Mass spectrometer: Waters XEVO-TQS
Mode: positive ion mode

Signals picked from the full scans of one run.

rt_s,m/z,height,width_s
362,214.688,6.8e6,12
362,74.315,6.6e6,29
362,181.069,6.1e6,18
364,181.966,1.2e7,67
364,182.414,1.1e7,61
364,171.144,7.6e6,14
364,182.606,7.5e6,29
366,100.060,1.1e7,61
366,99.996,1.0e7,77
366,359.782,7.0e6,16
366,144.184,6.8e6,12
366,294.536,5.7e6,8
368,100.316,1.1e7,71
368,100.252,1.0e7,82
368,360.038,7.4e6,16
368,102.110,6.3e6,14
370,147.450,2.6e7,84
370,145.529,2.5e7,33
370,361.319,1.9e7,18
370,182.222,1.5e7,41
370,182.158,1.4e7,65
370,146.105,1.4e7,49
370,97.563,1.1e7,12
370,360.358,9.9e6,20
370,97.499,6.5e6,12
372,360.743,2.2e7,24
372,360.550,1.7e7,27
374,342.815,9.6e7,14
374,343.071,9.4e7,10
374,342.751,9.4e7,12
374,343.007,9.2e7,10
374,342.879,9.1e7,12
374,343.135,9.1e7,10
374,342.687,8.6e7,10
374,343.199,8.0e7,12
374,342.623,7.9e7,12
374,343.263,7.5e7,12
374,343.391,6.3e7,14
376,327.320,9.5e7,10
376,326.615,9.0e7,8
